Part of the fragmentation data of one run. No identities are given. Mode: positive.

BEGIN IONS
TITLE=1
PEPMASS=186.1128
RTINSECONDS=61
114.985 148
115.988 161
123.992 221
124.991 458
125.990 309
134.919 198
134.996 175
136.918 220
137.929 217
144.987 364
145.985 339
146.984 150
150.951 165
150.968 144
152.950 234
153.960 470
154.994 999
155.954 321
155.991 543
156.990 207
167.940 464
169.932 162
END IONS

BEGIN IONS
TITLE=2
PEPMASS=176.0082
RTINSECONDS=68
97.995 80
98.985 79
101.003 226
107.000 722
109.991 53
111.068 82
116.006 959
117.003 196
117.999 115
125.010 412
126.010 67
137.000 483
138.000 120
146.008 999
147.006 201
148.001 94
158.095 47
END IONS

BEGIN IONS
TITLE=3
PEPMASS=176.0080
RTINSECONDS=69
97.994 92
101.003 36
106.999 273
107.997 55
108.994 44
116.005 999
117.004 128
118.003 36
125.011 235
126.008 59
127.008 40
137.002 200
137.999 63
138.999 50
146.007 484
146.029 68
147.004 171
END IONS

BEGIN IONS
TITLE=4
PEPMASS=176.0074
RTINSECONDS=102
97.996 106
99.993 55
101.005 61
107.000 375
108.995 77
116.005 999
117.004 147
118.004 71
125.010 332
137.002 220
146.006 562
147.005 73
END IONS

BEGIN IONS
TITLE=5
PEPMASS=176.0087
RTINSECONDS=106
90.984 74
97.995 67
101.002 74
107.000 249
107.994 95
116.005 999
117.002 116
118.004 92
125.008 139
126.011 92
137.002 306
137.999 76
146.007 548
147.005 143
156.082 50
174.088 46
END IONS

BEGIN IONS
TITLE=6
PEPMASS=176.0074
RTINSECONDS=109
97.997 70
101.004 137
107.000 273
107.999 104
116.005 999
117.002 147
117.994 59
125.011 255
137.000 227
137.995 55
146.007 803
147.006 125
158.960 47
END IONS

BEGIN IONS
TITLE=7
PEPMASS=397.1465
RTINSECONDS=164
109.100 25
133.101 20
139.074 21
151.074 51
191.105 26
209.115 999
210.118 165
211.118 40
327.155 36
397.147 193
END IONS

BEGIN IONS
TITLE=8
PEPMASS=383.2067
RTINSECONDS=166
109.101 192
125.061 25
151.075 41
153.054 55
163.111 41
175.074 29
185.115 999
186.118 55
187.118 22
193.083 22
195.064 26
308.197 77
365.197 47
383.206 120
END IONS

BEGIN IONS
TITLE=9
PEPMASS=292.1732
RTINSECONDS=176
93.070 39
97.009 32
99.027 42
119.088 34
134.097 34
147.081 55
152.055 47
159.079 31
159.117 73
167.068 39
187.111 32
211.114 31
215.069 38
234.124 31
237.105 36
272.174 53
272.245 31
274.163 52
274.999 58
276.012 50
290.183 56
292.173 999
END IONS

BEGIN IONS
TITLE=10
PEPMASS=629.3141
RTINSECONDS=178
149.056 64
161.059 91
161.094 91
163.109 47
179.108 70
185.043 76
193.083 47
199.110 52
217.119 52
271.116 80
279.157 50
297.130 715
298.133 79
321.134 56
323.142 47
325.123 79
379.172 72
397.185 155
463.237 69
497.235 69
612.301 50
629.313 999
END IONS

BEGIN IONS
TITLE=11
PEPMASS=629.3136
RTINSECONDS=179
109.102 78
143.033 47
149.062 67
161.061 97
185.042 92
217.122 48
261.113 114
271.115 75
279.088 67
289.177 72
293.133 58
297.130 531
298.133 76
307.187 84
321.130 155
321.166 128
325.133 84
329.172 62
397.184 116
497.238 95
597.284 49
629.312 999
END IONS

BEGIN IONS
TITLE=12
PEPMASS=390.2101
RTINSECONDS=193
97.012 52
107.084 42
109.101 50
119.084 71
123.028 75
140.055 88
147.080 62
161.100 50
166.068 73
173.095 70
180.087 48
191.107 51
199.071 41
199.111 46
200.187 41
243.134 46
279.138 42
340.181 43
358.193 65
374.214 99
375.216 92
390.210 999
END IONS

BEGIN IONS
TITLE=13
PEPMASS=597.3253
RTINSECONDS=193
155.031 76
161.057 69
173.131 51
185.039 93
214.120 551
215.119 92
229.120 66
297.132 128
298.132 46
305.141 49
331.188 62
339.178 49
365.194 280
366.196 92
405.255 87
421.218 64
447.237 73
461.252 47
465.247 214
466.246 62
595.345 48
597.324 999
END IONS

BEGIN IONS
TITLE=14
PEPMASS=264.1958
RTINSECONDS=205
91.056 87
103.052 197
105.072 73
107.967 67
119.083 65
121.065 999
122.066 129
137.094 42
138.090 358
161.099 42
185.109 59
246.148 67
264.195 428
END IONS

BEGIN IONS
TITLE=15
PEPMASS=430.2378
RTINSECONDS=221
108.054 62
147.080 40
159.116 81
177.089 440
189.071 44
193.116 40
207.101 94
213.125 64
221.113 93
233.081 65
267.160 47
297.115 61
297.167 93
301.178 53
311.182 112
354.185 42
355.187 472
356.196 76
366.244 73
387.235 77
428.203 46
430.238 999
END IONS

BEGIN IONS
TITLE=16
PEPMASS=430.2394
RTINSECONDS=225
109.100 24
135.066 13
136.068 13
155.082 15
160.124 15
167.057 14
174.088 63
177.086 22
187.098 23
188.104 32
252.141 15
254.150 14
268.167 38
282.197 15
301.178 19
322.213 13
336.231 34
352.221 16
355.187 30
366.240 228
367.244 45
430.239 999
END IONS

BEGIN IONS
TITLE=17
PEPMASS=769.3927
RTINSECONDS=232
355.190 173
356.192 40
415.210 32
437.195 999
438.198 274
439.201 52
END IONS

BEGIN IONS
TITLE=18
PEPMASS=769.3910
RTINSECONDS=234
119.084 27
159.084 26
207.094 23
277.182 21
315.186 26
355.188 185
356.188 40
415.218 25
416.205 20
437.194 999
438.196 207
439.203 31
440.206 24
769.390 30
END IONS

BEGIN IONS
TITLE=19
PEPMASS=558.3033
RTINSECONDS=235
107.083 89
119.084 91
123.119 93
149.098 56
163.151 99
175.144 57
203.178 43
297.215 72
327.192 91
355.185 44
359.222 241
360.220 108
387.215 190
388.214 53
414.218 62
415.205 93
432.237 134
433.219 78
481.248 59
558.302 999
END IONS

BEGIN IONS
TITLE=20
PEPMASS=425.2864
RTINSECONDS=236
135.080 55
149.096 83
157.099 81
159.114 54
175.105 84
193.070 61
209.152 75
211.095 277
212.098 104
321.179 62
381.203 67
423.215 217
425.287 999
END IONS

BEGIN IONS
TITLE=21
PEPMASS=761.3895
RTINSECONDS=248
125.017 39
149.096 37
193.082 59
211.093 302
212.099 52
237.180 101
269.152 41
339.216 87
349.140 31
355.189 44
357.200 30
424.248 40
425.287 999
426.292 207
427.294 39
759.366 29
761.391 98
END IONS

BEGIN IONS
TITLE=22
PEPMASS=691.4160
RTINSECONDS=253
107.090 32
109.101 35
149.095 81
150.102 29
199.109 30
211.110 32
213.166 30
237.121 48
293.151 38
295.168 29
297.149 31
313.217 33
355.187 999
356.191 527
356.255 47
357.204 934
358.207 348
359.207 36
360.204 30
361.238 33
362.249 42
689.396 32
END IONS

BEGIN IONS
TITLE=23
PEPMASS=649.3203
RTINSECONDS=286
238.124 64
240.073 60
291.193 246
309.175 78
347.156 83
353.159 90
365.267 331
366.265 86
379.251 83
381.203 284
382.204 62
394.173 59
413.176 85
452.251 66
480.247 65
484.242 63
524.267 71
553.253 64
563.248 91
621.317 156
647.382 60
649.320 999
END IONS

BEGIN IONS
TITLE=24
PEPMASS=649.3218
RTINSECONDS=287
291.193 135
337.105 42
347.163 59
363.189 56
365.265 200
366.269 75
381.203 70
452.248 49
466.200 56
480.245 93
484.253 51
510.220 64
524.273 61
552.270 58
553.262 53
563.254 59
564.256 42
621.329 107
622.322 71
646.377 46
647.313 47
649.321 999
END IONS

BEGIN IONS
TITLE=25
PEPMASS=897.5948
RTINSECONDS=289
239.097 455
257.106 631
258.110 90
269.104 85
275.115 999
287.118 164
307.159 245
308.159 115
325.168 941
326.173 161
341.161 99
343.180 688
344.183 163
361.190 110
439.235 207
507.297 393
508.302 172
525.306 89
575.359 114
611.383 590
612.384 196
613.388 137
END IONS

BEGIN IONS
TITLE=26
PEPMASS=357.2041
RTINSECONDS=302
105.068 135
106.067 83
129.068 127
139.045 226
147.080 85
152.055 333
166.068 227
181.102 95
189.128 114
197.133 136
229.120 701
230.124 136
233.114 116
260.140 114
261.111 141
270.159 999
271.160 225
271.209 83
328.202 173
355.194 121
357.205 259
END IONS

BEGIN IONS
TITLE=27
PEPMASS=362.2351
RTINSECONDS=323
115.055 114
146.104 62
148.111 84
152.056 110
166.067 116
170.105 97
180.086 110
329.214 84
345.235 61
346.242 94
360.236 999
END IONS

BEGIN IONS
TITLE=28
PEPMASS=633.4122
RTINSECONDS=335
315.189 24
317.209 999
318.214 239
319.218 62
337.107 48
338.107 29
339.192 307
340.197 114
361.232 30
END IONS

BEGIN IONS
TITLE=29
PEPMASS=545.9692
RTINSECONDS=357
112.021 679
113.024 31
116.027 73
122.977 45
143.064 999
144.066 89
145.060 35
152.003 131
153.999 96
170.953 45
187.980 637
188.982 45
189.976 390
191.973 82
373.918 29
375.918 42
377.914 41
401.915 27
403.913 68
405.907 41
543.970 196
545.969 475
END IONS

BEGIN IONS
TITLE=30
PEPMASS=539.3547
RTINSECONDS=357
133.102 47
143.064 323
187.979 274
199.056 302
200.059 69
221.117 54
251.122 51
323.147 311
324.141 103
325.160 419
326.163 89
401.915 90
537.340 472
539.354 999
END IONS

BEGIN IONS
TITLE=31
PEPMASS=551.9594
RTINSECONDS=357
112.022 512
113.024 91
114.017 51
118.023 83
143.064 999
144.066 145
145.058 92
152.002 67
154.000 134
155.997 46
187.978 78
189.977 467
190.978 56
191.974 512
193.969 94
379.911 86
407.905 135
408.907 51
409.902 46
548.969 140
549.964 686
551.958 245
END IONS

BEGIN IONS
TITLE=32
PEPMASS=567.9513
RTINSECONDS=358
112.021 189
143.063 61
209.074 66
248.018 42
291.047 48
436.040 45
438.033 78
493.999 206
494.997 76
495.995 163
496.994 64
529.977 174
530.984 61
531.975 244
532.993 46
533.971 104
535.968 53
565.952 416
567.951 999
END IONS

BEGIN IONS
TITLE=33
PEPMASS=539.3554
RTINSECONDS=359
112.022 408
116.026 84
134.974 92
143.065 679
152.002 274
153.050 120
170.953 95
187.979 999
189.978 104
193.083 122
199.060 172
200.064 64
251.122 81
323.146 291
325.161 280
373.920 200
401.916 225
537.341 410
539.355 555
END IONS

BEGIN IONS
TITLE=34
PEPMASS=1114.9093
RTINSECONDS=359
438.040 40
494.000 107
495.004 43
495.998 182
497.000 35
497.998 50
529.976 105
530.981 25
531.975 229
532.977 63
533.973 188
534.974 28
535.963 78
565.953 345
566.958 91
567.951 999
568.954 183
569.949 841
570.952 156
571.947 341
572.947 30
573.940 32
END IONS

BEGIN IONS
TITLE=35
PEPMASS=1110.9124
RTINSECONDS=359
308.059 35
309.062 24
436.042 42
438.039 23
494.000 151
495.002 42
495.997 160
497.993 39
529.975 155
530.981 44
531.974 215
532.974 41
533.971 89
534.974 25
565.954 598
566.955 142
567.951 999
568.955 204
569.948 457
570.949 78
571.942 54
END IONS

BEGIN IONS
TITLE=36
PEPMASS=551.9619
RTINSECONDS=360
112.022 777
113.025 67
114.017 91
116.025 74
118.024 72
143.065 999
144.067 144
145.061 104
152.002 60
154.000 218
155.996 82
172.951 72
187.979 108
189.977 509
190.979 100
191.974 546
193.972 133
379.913 81
407.907 117
548.969 136
549.964 690
551.961 262
END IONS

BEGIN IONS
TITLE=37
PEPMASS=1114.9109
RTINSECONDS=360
112.022 42
308.062 37
494.003 102
495.003 28
495.997 207
497.997 70
529.980 143
530.980 36
531.976 258
532.978 81
533.972 223
534.975 29
535.966 58
565.955 356
566.955 82
567.952 999
568.952 251
569.949 830
570.950 177
571.945 360
572.948 53
573.942 41
END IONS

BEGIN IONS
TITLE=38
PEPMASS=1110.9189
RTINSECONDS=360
112.019 27
308.059 47
436.037 36
438.035 29
494.001 124
495.002 63
495.995 192
497.005 32
497.995 52
529.979 177
530.981 52
531.974 299
532.977 83
533.969 92
535.965 27
565.955 639
566.955 134
567.952 999
568.953 226
569.949 557
570.950 81
571.945 116
END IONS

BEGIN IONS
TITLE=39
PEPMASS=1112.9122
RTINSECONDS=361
112.022 45
308.059 101
436.046 78
494.001 150
495.009 50
495.996 162
496.996 63
497.997 59
529.977 215
530.976 56
531.975 299
532.980 60
533.972 166
534.960 44
565.955 419
566.955 315
567.950 999
568.951 342
569.949 680
570.950 140
571.943 198
572.944 51
END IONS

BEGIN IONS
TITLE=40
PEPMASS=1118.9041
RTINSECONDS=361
112.021 72
441.044 58
493.996 67
497.006 92
497.990 172
529.973 139
531.974 212
532.977 116
533.968 326
535.967 238
536.963 66
565.955 106
566.956 139
567.950 641
568.014 74
568.954 267
569.948 999
570.948 204
571.945 810
572.942 157
573.942 216
576.925 71
END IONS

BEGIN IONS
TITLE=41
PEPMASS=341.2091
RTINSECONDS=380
341.209 999
END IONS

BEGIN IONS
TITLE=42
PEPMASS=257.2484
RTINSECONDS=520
95.086 83
103.075 87
125.098 81
135.119 101
137.131 71
139.110 100
152.053 45
153.124 121
173.152 68
177.163 47
187.171 70
219.211 88
239.100 74
257.250 999
END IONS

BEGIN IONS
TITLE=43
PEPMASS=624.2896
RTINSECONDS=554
421.241 72
422.245 72
459.218 139
460.227 74
476.217 87
477.228 91
485.231 74
486.208 73
503.244 92
535.269 137
536.269 81
545.255 999
546.258 391
547.263 151
564.272 153
565.275 76
573.249 445
574.252 229
605.275 324
606.278 210
622.026 106
624.290 785
END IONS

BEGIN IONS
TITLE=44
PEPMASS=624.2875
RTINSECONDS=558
166.068 96
344.214 91
458.239 115
459.217 92
475.213 102
475.988 128
487.201 102
488.213 107
503.250 121
513.233 170
514.236 113
536.274 91
545.254 999
546.259 423
547.270 116
564.274 84
565.276 119
573.245 226
574.251 215
605.267 278
622.029 237
624.289 474
END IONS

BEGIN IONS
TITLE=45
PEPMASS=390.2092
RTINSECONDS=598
149.024 999
150.027 75
166.066 82
167.032 239
280.166 51
390.212 82
END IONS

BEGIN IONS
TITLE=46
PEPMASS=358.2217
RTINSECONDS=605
140.057 699
152.052 999
164.049 347
181.094 447
328.205 338
329.207 404
358.222 837
END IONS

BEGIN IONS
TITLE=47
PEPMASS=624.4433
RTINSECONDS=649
224.121 22
496.295 26
621.435 999
622.032 44
622.438 655
624.447 35
END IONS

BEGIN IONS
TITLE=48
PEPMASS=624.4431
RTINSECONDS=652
349.231 21
495.289 33
621.435 999
622.437 667
624.440 34
END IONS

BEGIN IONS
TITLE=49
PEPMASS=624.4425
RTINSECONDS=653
166.070 24
168.046 28
254.107 21
495.291 81
496.292 43
621.434 999
622.435 503
624.441 55
END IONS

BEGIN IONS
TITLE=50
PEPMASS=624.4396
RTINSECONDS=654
140.051 20
168.046 29
250.119 24
495.289 34
496.292 35
497.285 23
621.168 25
621.431 999
622.031 22
622.436 692
624.438 48
END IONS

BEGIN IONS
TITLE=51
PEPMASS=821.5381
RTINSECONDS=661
107.966 23
250.130 29
392.222 20
495.295 30
549.332 41
695.402 39
821.538 999
END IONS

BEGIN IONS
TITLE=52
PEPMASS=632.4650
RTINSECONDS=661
129.058 405
184.886 388
226.954 440
376.230 788
509.309 999
510.318 668
630.507 480
632.463 542
END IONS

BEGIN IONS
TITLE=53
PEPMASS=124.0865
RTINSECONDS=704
107.059 54
124.087 999
END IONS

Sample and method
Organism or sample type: Cyanobacteria
MS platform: maXis
Data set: Cyanobacteria Plate 32 33 34
Keywords: cyanobacterial extracts
